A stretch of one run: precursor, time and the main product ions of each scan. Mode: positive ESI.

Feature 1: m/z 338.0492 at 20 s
m/z (Th) | Height
--- | ---
71.034 | 21
73.031 | 5
88.059 | 17
90.057 | 5
105.085 | 4
177.033 | 99
179.030 | 100
232.032 | 6
283.033 | 4
285.031 | 15

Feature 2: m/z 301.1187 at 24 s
m/z (Th) | Height
--- | ---
120.967 | 4
136.940 | 100
202.970 | 5
218.943 | 35

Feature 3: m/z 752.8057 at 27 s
m/z (Th) | Height
--- | ---
292.875 | 49
294.872 | 100
294.927 | 31
316.917 | 38
376.927 | 37
392.903 | 71
458.874 | 42
472.857 | 28
474.863 | 35
490.815 | 28
496.907 | 24
556.854 | 51
572.832 | 53
572.869 | 30
654.823 | 52
654.853 | 32
654.893 | 40
752.810 | 70

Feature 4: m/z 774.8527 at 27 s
m/z (Th) | Height
--- | ---
136.940 | 24
218.943 | 27
234.916 | 31
300.947 | 29
316.919 | 81
332.896 | 23
398.921 | 25
414.896 | 22
480.926 | 22
496.896 | 58
512.874 | 12
578.902 | 52
578.962 | 9
594.875 | 71
594.942 | 10
676.873 | 25
676.945 | 15
774.850 | 100

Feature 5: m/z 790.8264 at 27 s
m/z (Th) | Height
--- | ---
136.939 | 21
218.944 | 24
234.917 | 37
314.979 | 15
316.919 | 100
332.888 | 48
414.895 | 59
494.959 | 9
496.899 | 66
512.872 | 82
594.873 | 90
594.939 | 16
610.846 | 80
692.772 | 11
692.849 | 43
692.894 | 19
730.843 | 11
790.825 | 90

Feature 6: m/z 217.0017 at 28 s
m/z (Th) | Height
--- | ---
56.052 | 7
98.977 | 2
102.054 | 14
128.064 | 1
143.081 | 8
155.071 | 1
189.088 | 16
199.081 | 2
200.158 | 2
217.005 | 100

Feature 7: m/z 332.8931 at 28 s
m/z (Th) | Height
--- | ---
136.941 | 100
234.917 | 74
332.894 | 19

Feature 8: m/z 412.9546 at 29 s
m/z (Th) | Height
--- | ---
114.895 | 5
136.941 | 11
166.951 | 4
172.910 | 4
176.874 | 5
217.004 | 100
219.016 | 6
232.997 | 9
234.916 | 7
270.949 | 34
314.982 | 53
330.949 | 4
334.850 | 4
352.936 | 5
352.952 | 25
353.026 | 71
375.002 | 6
412.956 | 37

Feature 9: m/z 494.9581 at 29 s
m/z (Th) | Height
--- | ---
112.893 | 4
136.949 | 6
150.978 | 4
160.899 | 4
176.874 | 30
217.002 | 100
218.941 | 6
270.947 | 15
299.005 | 50
314.973 | 26
394.899 | 7
396.978 | 46
396.998 | 10
397.056 | 13
412.942 | 3
412.971 | 10
494.958 | 64

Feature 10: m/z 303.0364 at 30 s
m/z (Th) | Height
--- | ---
136.940 | 43
138.938 | 6
183.069 | 8
201.080 | 5
205.060 | 4
221.033 | 100
243.092 | 4
303.037 | 46

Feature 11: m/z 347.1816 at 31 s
m/z (Th) | Height
--- | ---
136.977 | 17
180.967 | 7
189.093 | 11
203.045 | 9
215.055 | 9
227.117 | 6
241.036 | 7
242.009 | 8
257.029 | 9
259.047 | 8
285.030 | 15
286.994 | 7
287.167 | 6
302.027 | 7
303.031 | 33
303.070 | 7
329.013 | 7
347.184 | 100

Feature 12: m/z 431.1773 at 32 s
m/z (Th) | Height
--- | ---
136.940 | 4
189.086 | 9
195.034 | 4
221.029 | 6
223.033 | 5
234.919 | 7
251.147 | 4
311.213 | 6
329.210 | 5
333.160 | 5
369.003 | 14
371.002 | 33
371.115 | 5
371.155 | 9
371.230 | 4
389.152 | 5
394.964 | 5
431.171 | 100

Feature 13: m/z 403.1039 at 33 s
m/z (Th) | Height
--- | ---
221.034 | 100
223.033 | 4
283.116 | 4
343.060 | 3
343.162 | 5
403.101 | 58

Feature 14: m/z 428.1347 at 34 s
m/z (Th) | Height
--- | ---
183.068 | 12
201.080 | 5
201.161 | 1
243.094 | 2
278.019 | 1
327.185 | 17
345.195 | 8
363.208 | 1
368.009 | 4
368.202 | 1
368.215 | 1
386.226 | 1
387.197 | 4
387.255 | 2
393.260 | 1
410.167 | 1
411.308 | 1
428.138 | 100

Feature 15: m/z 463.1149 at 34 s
m/z (Th) | Height
--- | ---
114.893 | 2
136.944 | 4
144.931 | 3
217.018 | 11
219.174 | 3
221.028 | 10
223.029 | 4
289.215 | 3
317.109 | 5
331.056 | 3
343.050 | 3
365.131 | 4
376.263 | 14
403.131 | 5
419.016 | 9
421.112 | 6
446.299 | 4
463.119 | 100

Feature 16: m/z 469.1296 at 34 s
m/z (Th) | Height
--- | ---
136.937 | 14
136.945 | 12
160.904 | 5
181.059 | 11
221.036 | 100
265.076 | 43
303.032 | 33
325.168 | 7
349.152 | 23
349.179 | 23
355.073 | 11
367.165 | 14
367.181 | 26
387.126 | 12
406.951 | 39
408.966 | 12
409.164 | 38
452.167 | 56

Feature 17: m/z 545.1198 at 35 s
m/z (Th) | Height
--- | ---
136.942 | 7
221.030 | 6
337.016 | 3
341.060 | 13
351.087 | 5
365.145 | 7
379.014 | 12
415.197 | 2
425.136 | 6
425.146 | 4
425.165 | 4
463.029 | 8
463.098 | 6
463.123 | 25
485.155 | 21
485.191 | 21
545.125 | 100

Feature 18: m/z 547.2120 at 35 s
m/z (Th) | Height
--- | ---
133.099 | 7
160.905 | 4
223.035 | 4
267.108 | 2
313.123 | 2
353.030 | 7
443.161 | 20
453.159 | 35
467.208 | 8
487.048 | 8
493.191 | 21
503.110 | 34
511.200 | 19
512.170 | 9
529.205 | 32
529.222 | 7
530.201 | 7
547.215 | 100

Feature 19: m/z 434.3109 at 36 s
m/z (Th) | Height
--- | ---
59.063 | 13
107.086 | 3
119.086 | 39
120.089 | 26
121.093 | 7
135.081 | 16
136.084 | 12
137.086 | 4
281.137 | 3
282.143 | 4
283.144 | 6
417.217 | 100
434.312 | 84

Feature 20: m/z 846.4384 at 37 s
m/z (Th) | Height
--- | ---
119.086 | 11
135.081 | 3
281.139 | 7
415.212 | 100
432.238 | 43
846.438 | 18

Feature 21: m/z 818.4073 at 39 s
m/z (Th) | Height
--- | ---
119.086 | 10
281.138 | 7
387.180 | 24
404.205 | 14
415.211 | 100
432.237 | 44
818.409 | 19

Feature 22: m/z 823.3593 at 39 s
m/z (Th) | Height
--- | ---
409.161 | 25
437.192 | 100
453.166 | 9
455.175 | 4

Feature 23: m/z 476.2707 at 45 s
m/z (Th) | Height
--- | ---
59.063 | 16
60.060 | 3
62.062 | 1
119.087 | 15
133.066 | 2
135.079 | 4
263.238 | 2
281.133 | 4
281.245 | 4
299.258 | 1
303.193 | 1
377.263 | 4
415.211 | 16
441.203 | 4
459.231 | 6
459.271 | 2
459.361 | 3
476.271 | 100

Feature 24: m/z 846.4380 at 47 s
m/z (Th) | Height
--- | ---
119.086 | 10
281.138 | 6
415.211 | 100
432.237 | 30
846.439 | 11

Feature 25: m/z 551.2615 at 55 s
m/z (Th) | Height
--- | ---
59.063 | 7
195.038 | 2
237.078 | 1
365.141 | 3
417.051 | 2
431.204 | 1
446.941 | 3
453.166 | 17
491.115 | 6
491.136 | 4
491.263 | 2
491.274 | 1
498.375 | 1
509.115 | 1
516.374 | 2
533.380 | 1
534.382 | 4
551.263 | 100

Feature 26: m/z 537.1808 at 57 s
m/z (Th) | Height
--- | ---
116.968 | 11
195.035 | 100
537.182 | 14

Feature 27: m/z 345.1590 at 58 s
m/z (Th) | Height
--- | ---
59.063 | 6
77.037 | 6
78.045 | 6
105.035 | 40
106.037 | 31
107.039 | 14
153.070 | 6
163.077 | 100
164.079 | 92
165.082 | 66
216.041 | 11
225.010 | 11
242.015 | 7
257.035 | 21
262.986 | 22
301.022 | 31
327.260 | 14
328.083 | 80

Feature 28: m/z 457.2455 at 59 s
m/z (Th) | Height
--- | ---
59.063 | 24
113.131 | 3
119.088 | 5
133.100 | 4
161.132 | 12
180.979 | 11
198.992 | 13
311.116 | 11
337.208 | 6
355.221 | 3
386.313 | 3
396.979 | 4
397.001 | 7
397.130 | 5
422.329 | 3
423.237 | 15
440.267 | 24
457.244 | 100

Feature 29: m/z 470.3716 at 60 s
m/z (Th) | Height
--- | ---
89.059 | 9
133.091 | 6
171.180 | 5
177.116 | 4
184.071 | 13
185.078 | 5
259.233 | 10
327.199 | 18
375.332 | 7
389.346 | 42
399.317 | 8
399.332 | 9
407.351 | 18
417.335 | 18
435.334 | 11
435.352 | 19
453.344 | 87
470.369 | 100

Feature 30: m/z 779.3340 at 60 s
m/z (Th) | Height
--- | ---
365.136 | 76
381.110 | 9
436.159 | 4
437.143 | 9
437.192 | 100
779.324 | 13

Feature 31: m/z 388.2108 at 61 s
m/z (Th) | Height
--- | ---
101.058 | 3
129.057 | 5
147.066 | 3
147.115 | 7
149.132 | 3
163.075 | 20
233.222 | 4
243.207 | 4
261.220 | 11
279.235 | 14
343.159 | 8
353.268 | 62
371.193 | 4
371.229 | 4
371.277 | 15
371.302 | 9
371.330 | 10
388.211 | 100

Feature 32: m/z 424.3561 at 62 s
m/z (Th) | Height
--- | ---
59.065 | 9
133.083 | 6
195.030 | 21
195.127 | 10
230.248 | 24
239.149 | 22
351.093 | 8
361.314 | 7
364.191 | 7
364.275 | 5
365.138 | 100
389.251 | 7
389.283 | 10
389.320 | 13
407.154 | 6
407.326 | 8
407.345 | 16
424.357 | 44

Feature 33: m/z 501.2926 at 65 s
m/z (Th) | Height
--- | ---
59.063 | 25
133.099 | 3
195.037 | 15
265.213 | 4
346.019 | 5
360.264 | 17
367.249 | 8
376.002 | 3
381.135 | 23
396.989 | 13
419.176 | 33
438.962 | 3
441.114 | 56
465.378 | 19
483.359 | 9
483.380 | 14
483.392 | 13
501.299 | 100

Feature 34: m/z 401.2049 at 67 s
m/z (Th) | Height
--- | ---
59.063 | 100
296.957 | 4
401.206 | 70

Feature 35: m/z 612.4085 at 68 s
m/z (Th) | Height
--- | ---
133.087 | 5
177.114 | 4
223.055 | 9
243.171 | 3
271.204 | 6
279.112 | 12
291.229 | 5
330.737 | 4
335.168 | 6
335.184 | 6
539.100 | 21
565.149 | 8
595.159 | 100
603.903 | 18
612.408 | 98

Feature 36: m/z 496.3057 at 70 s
m/z (Th) | Height
--- | ---
55.056 | 6
83.088 | 7
100.112 | 74
104.105 | 5
119.087 | 13
133.086 | 10
184.072 | 42
185.077 | 25
186.074 | 12
263.130 | 100
283.177 | 19
302.147 | 7
362.108 | 7
397.198 | 96
443.361 | 13
461.326 | 5
478.321 | 10
479.379 | 17

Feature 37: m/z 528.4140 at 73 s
m/z (Th) | Height
--- | ---
89.063 | 5
133.082 | 6
177.113 | 4
199.150 | 3
217.196 | 3
265.178 | 4
279.234 | 4
319.312 | 4
349.323 | 3
387.283 | 10
457.341 | 4
457.365 | 11
475.372 | 16
493.362 | 4
493.381 | 25
493.404 | 7
511.395 | 52
528.409 | 100

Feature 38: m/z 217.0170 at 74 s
m/z (Th) | Height
--- | ---
54.988 | 2
71.954 | 5
98.978 | 23
111.044 | 3
129.073 | 2
158.015 | 12
189.087 | 4
217.018 | 100

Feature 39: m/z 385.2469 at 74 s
m/z (Th) | Height
--- | ---
59.063 | 100
119.091 | 12
265.148 | 46
280.987 | 12

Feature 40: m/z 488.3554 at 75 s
m/z (Th) | Height
--- | ---
89.062 | 3
121.065 | 6
133.086 | 6
165.089 | 4
177.108 | 5
221.132 | 1
233.185 | 11
271.141 | 6
277.219 | 12
359.206 | 26
417.393 | 6
471.328 | 48
488.356 | 100

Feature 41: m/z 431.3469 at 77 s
m/z (Th) | Height
--- | ---
59.063 | 85
116.966 | 4
195.035 | 12
237.086 | 17
431.348 | 100

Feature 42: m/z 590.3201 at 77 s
m/z (Th) | Height
--- | ---
89.060 | 2
104.106 | 3
133.085 | 2
165.094 | 2
177.112 | 2
247.208 | 5
291.226 | 6
396.282 | 2
407.251 | 6
447.251 | 2
531.244 | 51
532.399 | 3
537.431 | 2
573.375 | 6
573.396 | 10
581.881 | 3
590.317 | 100

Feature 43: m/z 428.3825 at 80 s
m/z (Th) | Height
--- | ---
59.064 | 100
133.067 | 14
149.101 | 15
368.006 | 8
393.306 | 33
411.216 | 25
411.275 | 17

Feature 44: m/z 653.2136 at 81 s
m/z (Th) | Height
--- | ---
59.063 | 9
184.075 | 5
509.257 | 2
653.209 | 100

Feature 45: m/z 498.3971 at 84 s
m/z (Th) | Height
--- | ---
89.061 | 14
133.085 | 22
177.113 | 6
239.145 | 2
283.171 | 13
327.201 | 57
372.963 | 9
372.977 | 8
399.250 | 3
457.246 | 4
481.370 | 37
498.396 | 100

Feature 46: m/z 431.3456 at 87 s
m/z (Th) | Height
--- | ---
59.063 | 78
116.968 | 3
195.036 | 10
237.082 | 15
431.346 | 100

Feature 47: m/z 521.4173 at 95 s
m/z (Th) | Height
--- | ---
104.107 | 18
105.110 | 6
116.968 | 7
124.999 | 8
166.064 | 4
184.072 | 100
185.075 | 27
195.036 | 64
232.989 | 4
391.357 | 3
405.371 | 5
457.404 | 6
461.189 | 8
467.383 | 5
485.395 | 8
503.334 | 31
503.408 | 7
521.416 | 51

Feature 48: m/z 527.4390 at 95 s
m/z (Th) | Height
--- | ---
59.063 | 23
133.086 | 2
327.202 | 7
327.218 | 1
328.206 | 5
467.200 | 2
469.321 | 1
473.195 | 2
527.439 | 100

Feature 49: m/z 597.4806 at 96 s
m/z (Th) | Height
--- | ---
59.063 | 18
104.105 | 17
162.946 | 5
184.077 | 4
285.009 | 6
419.200 | 4
431.172 | 7
449.195 | 5
449.219 | 5
479.256 | 16
498.354 | 5
513.170 | 5
535.286 | 28
537.329 | 7
553.280 | 15
566.280 | 5
580.180 | 18
597.476 | 100

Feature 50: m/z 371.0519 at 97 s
m/z (Th) | Height
--- | ---
59.063 | 35
85.103 | 3
116.968 | 49
121.060 | 8
122.068 | 9
165.094 | 17
195.036 | 100
227.127 | 63
228.128 | 32
232.985 | 20
266.991 | 12
268.270 | 5
268.953 | 9
310.992 | 13
329.011 | 38
353.024 | 11
353.321 | 7
371.050 | 99

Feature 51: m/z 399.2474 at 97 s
m/z (Th) | Height
--- | ---
59.062 | 12
129.057 | 3
173.097 | 6
199.074 | 21
256.968 | 17
296.293 | 74
299.152 | 39
338.968 | 22
339.220 | 8
381.325 | 9
399.244 | 100

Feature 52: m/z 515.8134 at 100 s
m/z (Th) | Height
--- | ---
104.110 | 12
125.001 | 3
162.946 | 3
184.074 | 11
240.100 | 4
313.274 | 5
314.281 | 6
419.180 | 3
419.260 | 3
432.184 | 4
477.267 | 4
478.262 | 6
478.337 | 10
479.336 | 8
485.785 | 3
486.272 | 10
514.148 | 4
515.814 | 100

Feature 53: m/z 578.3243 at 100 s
m/z (Th) | Height
--- | ---
104.109 | 58
146.973 | 18
184.069 | 20
184.082 | 15
221.005 | 13
266.060 | 46
403.213 | 13
459.252 | 16
462.285 | 16
477.236 | 11
502.361 | 31
518.314 | 53
518.337 | 17
519.245 | 27
520.342 | 100
526.302 | 23
543.254 | 12
576.525 | 12

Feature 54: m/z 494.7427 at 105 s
m/z (Th) | Height
--- | ---
165.034 | 21
183.041 | 15
184.071 | 45
229.004 | 67
300.291 | 25
379.102 | 40
431.191 | 40
435.166 | 100
441.335 | 17
449.194 | 19
459.346 | 29
473.270 | 47
477.201 | 25
477.212 | 34
477.229 | 12
477.369 | 27
478.231 | 15
478.332 | 22

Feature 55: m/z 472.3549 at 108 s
m/z (Th) | Height
--- | ---
89.060 | 5
121.064 | 10
133.086 | 7
165.090 | 12
195.038 | 10
209.116 | 11
305.250 | 8
315.177 | 55
391.356 | 5
419.346 | 10
436.386 | 5
454.388 | 4
455.334 | 97
472.360 | 100

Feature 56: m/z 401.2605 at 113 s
m/z (Th) | Height
--- | ---
59.063 | 3
85.029 | 3
240.236 | 4
267.164 | 12
272.157 | 1
281.176 | 27
285.177 | 2
289.066 | 3
296.961 | 3
299.184 | 6
341.092 | 2
341.199 | 8
342.274 | 2
343.191 | 1
359.213 | 3
384.218 | 1
384.300 | 3
401.264 | 100

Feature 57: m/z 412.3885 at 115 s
m/z (Th) | Height
--- | ---
59.063 | 81
100.113 | 5
146.871 | 4
151.031 | 6
217.017 | 43
218.024 | 61
232.988 | 24
250.989 | 9
293.002 | 14
311.026 | 8
352.048 | 9
377.295 | 21
412.388 | 100

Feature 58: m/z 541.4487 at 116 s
m/z (Th) | Height
--- | ---
104.107 | 14
184.072 | 16
195.040 | 16
263.234 | 22
281.249 | 35
317.264 | 15
327.198 | 20
393.158 | 17
457.208 | 17
481.170 | 22
487.409 | 14
488.416 | 19
504.344 | 26
505.419 | 34
506.423 | 22
523.433 | 67
524.422 | 17
541.450 | 100

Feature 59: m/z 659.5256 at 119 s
m/z (Th) | Height
--- | ---
89.060 | 17
133.086 | 36
134.089 | 8
177.111 | 18
178.115 | 7
195.036 | 11
221.137 | 7
265.162 | 5
319.193 | 85
337.205 | 14
378.234 | 4
379.228 | 15
415.255 | 5
416.252 | 6
459.279 | 64
460.282 | 100
599.432 | 53
642.489 | 18

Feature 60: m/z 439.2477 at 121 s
m/z (Th) | Height
--- | ---
319.194 | 100
320.196 | 6
337.206 | 11
379.217 | 16
439.246 | 12

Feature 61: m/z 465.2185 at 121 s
m/z (Th) | Height
--- | ---
59.063 | 4
119.083 | 18
145.100 | 9
220.128 | 51
235.147 | 100
237.166 | 70
281.110 | 48
299.115 | 50
319.199 | 4
331.138 | 34
331.153 | 31
405.177 | 5
430.338 | 20

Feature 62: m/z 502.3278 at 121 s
m/z (Th) | Height
--- | ---
104.108 | 7
399.216 | 3
401.202 | 3
441.248 | 3
441.991 | 5
443.250 | 43
459.243 | 7
485.343 | 5
502.323 | 100

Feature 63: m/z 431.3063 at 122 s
m/z (Th) | Height
--- | ---
59.066 | 2
116.968 | 4
134.983 | 1
145.106 | 1
173.135 | 1
195.034 | 12
198.138 | 1
217.023 | 1
237.083 | 17
237.115 | 1
283.135 | 1
403.341 | 1
413.339 | 6
431.313 | 100

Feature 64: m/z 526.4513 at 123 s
m/z (Th) | Height
--- | ---
89.061 | 13
133.086 | 28
177.112 | 13
221.139 | 3
239.148 | 3
283.175 | 4
327.201 | 100
509.182 | 4
509.402 | 17

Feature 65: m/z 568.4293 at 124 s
m/z (Th) | Height
--- | ---
184.073 | 12
492.343 | 7
510.354 | 100

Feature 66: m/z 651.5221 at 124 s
m/z (Th) | Height
--- | ---
59.063 | 8
104.112 | 1
133.098 | 1
184.074 | 8
457.291 | 3
457.321 | 3
510.347 | 2
510.357 | 4
533.349 | 4
591.265 | 1
591.287 | 5
651.523 | 100

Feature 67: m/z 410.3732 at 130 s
m/z (Th) | Height
--- | ---
59.063 | 58
149.023 | 11
352.324 | 2
393.225 | 3
410.374 | 100

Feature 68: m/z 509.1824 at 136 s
m/z (Th) | Height
--- | ---
104.108 | 7
125.002 | 1
147.119 | 5
175.019 | 3
184.070 | 2
189.161 | 2
213.167 | 2
215.155 | 4
223.051 | 11
241.063 | 1
271.202 | 2
279.103 | 3
303.018 | 1
321.032 | 11
335.186 | 2
397.053 | 8
453.118 | 10
509.183 | 100

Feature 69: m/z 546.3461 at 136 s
m/z (Th) | Height
--- | ---
104.110 | 1
116.971 | 1
146.983 | 8
195.035 | 3
285.276 | 1
341.303 | 18
363.282 | 1
487.276 | 29
546.349 | 100

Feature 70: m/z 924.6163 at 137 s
m/z (Th) | Height
--- | ---
195.124 | 36
377.327 | 58
394.351 | 100
411.048 | 6
531.270 | 7
668.257 | 3
924.626 | 7

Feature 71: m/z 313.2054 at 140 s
m/z (Th) | Height
--- | ---
91.057 | 31
149.024 | 44
205.087 | 15
239.075 | 4
295.197 | 100
313.204 | 41

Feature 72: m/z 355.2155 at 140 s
m/z (Th) | Height
--- | ---
295.193 | 100
313.204 | 20
355.220 | 9

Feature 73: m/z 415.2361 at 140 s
m/z (Th) | Height
--- | ---
295.194 | 100
313.203 | 22
355.217 | 23
373.225 | 5

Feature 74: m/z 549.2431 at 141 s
m/z (Th) | Height
--- | ---
119.086 | 23
120.089 | 8
133.064 | 3
232.982 | 11
263.129 | 5
264.132 | 5
355.281 | 18
398.202 | 7
412.185 | 3
489.222 | 32
507.227 | 3
532.277 | 100

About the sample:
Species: Homo sapiens
Run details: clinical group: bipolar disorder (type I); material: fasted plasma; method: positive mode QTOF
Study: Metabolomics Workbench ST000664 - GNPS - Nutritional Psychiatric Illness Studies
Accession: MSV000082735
